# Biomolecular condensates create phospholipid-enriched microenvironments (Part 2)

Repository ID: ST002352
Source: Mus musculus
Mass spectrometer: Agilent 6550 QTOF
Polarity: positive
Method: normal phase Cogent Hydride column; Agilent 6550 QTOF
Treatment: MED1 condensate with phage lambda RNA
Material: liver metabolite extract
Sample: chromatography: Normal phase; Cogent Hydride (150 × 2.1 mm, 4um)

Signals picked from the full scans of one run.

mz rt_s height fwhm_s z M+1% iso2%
263.1 328 2.8e4 7 - - -
332.1 329 2.7e4 22 - - -
1087.2 398 2.6e4 9 - - -
918.2 399 2.9e4 4 - - -
1043.2 399 2.8e4 5 - - -
418.2 401 2.7e4 6 - - -
418.2 424 2.6e4 9 - - -
453.3 450 3.0e4 9 - - -
59.1 459 2.5e4 7 - - -
608.1 489 3.1e4 15 - - -
901.2 497 2.8e4 40 - - -
136.1 498 3.4e4 5 - - -
652.4 516 3.0e4 7 - - -
382.1 516 3.0e4 4 - - -
87.1 516 2.5e4 4 - - -
388.3 516 2.5e4 4 - - -
390.2 516 2.4e4 4 - - -
546.3 517 2.8e4 8 - - -
374.3 517 2.7e4 5 - - -
360.2 517 2.5e4 4 - - -
402.3 517 2.2e4 5 - - -
173.1 518 2.2e4 6 - - -
546.3 528 3.2e4 8 - - -
333.1 528 3.1e4 31 - - -
388.3 528 2.5e4 6 - - -
391.3 528 2.1e4 4 - - -
416.3 528 2.0e4 5 - - -
322.1 529 3.0e4 7 - - -
374.3 529 2.5e4 6 - - -
360.2 529 2.4e4 6 - - -
390.2 529 2.4e4 5 - - -
402.3 529 2.2e4 4 - - -
768.4 529 2.1e4 4 - - -
430.3 529 1.9e4 4 - - -
830.6 531 2.5e4 6 - - -
173.1 532 2.7e4 11 - - -
297.1 533 2.4e4 4 - - -
888.6 534 2.5e4 4 - - -
804.6 535 3.4e4 6 - - -
177.1 536 2.2e4 7 - - -
858.5 538 2.3e4 4 - - -
291.1 540 2.6e4 4 - - -
356.1 541 2.4e4 13 - - -
852.2 542 2.9e4 15 - - -
238.1 546 2.9e4 4 - - -
286.1 547 2.1e4 5 - - -
172.1 548 2.5e4 4 - - -
324.1 549 2.4e4 7 - - -
173.1 549 1.9e4 36 - - -
269.2 549 1.9e4 15 - - -
732.6 551 3.0e4 8 - - -
241.2 551 2.0e4 18 - - -
440.1 552 2.1e4 6 - - -
734.6 553 2.0e4 4 - - -
346.1 554 2.0e4 7 - - -
346.2 557 3.2e4 8 - - -
391.3 557 3.0e4 26 - - -
376.2 557 2.8e4 9 - - -
402.3 557 2.7e4 8 - - -
416.3 557 2.5e4 7 - - -
388.3 557 2.3e4 8 - - -
390.2 557 2.1e4 6 - - -
145.1 557 2.1e4 10 - - -
344.2 557 2.1e4 8 - - -
404.3 557 1.9e4 6 - - -
418.3 557 1.9e4 6 - - -
332.2 557 1.8e4 7 - - -
414.3 557 1.8e4 6 - - -
414.4 557 1.7e4 5 - - -
432.3 557 1.6e4 6 - - -
374.3 558 2.9e4 8 - - -
196.1 558 2.7e4 8 - - -
402.3 558 2.5e4 6 - - -
430.3 558 2.4e4 8 - - -
416.3 558 2.3e4 8 - - -
386.3 558 2.1e4 8 - - -
330.2 558 2.1e4 7 - - -
386.3 558 2.1e4 7 - - -
358.3 558 2.1e4 6 - - -
444.3 558 1.9e4 6 - - -
458.4 558 1.8e4 6 - - -
400.3 558 1.7e4 6 - - -
418.3 558 1.7e4 6 - - -
432.3 558 1.7e4 4 - - -
472.4 558 1.5e4 4 - - -
428.3 558 1.5e4 4 - - -
446.3 558 1.4e4 4 - - -
400.3 558 1.4e4 4 - - -
360.2 559 3.3e4 10 - - -
430.4 559 2.8e4 9 - - -
647.1 559 2.7e4 6 - - -
388.3 559 2.6e4 8 - - -
444.4 559 2.0e4 7 - - -
372.3 559 2.0e4 7 - - -
488.4 559 1.9e4 6 - - -
374.3 559 1.8e4 7 - - -
458.3 559 1.6e4 6 - - -
358.1 560 2.5e4 9 - - -
404.3 560 1.5e4 6 - - -
241.2 562 2.2e4 7 - - -
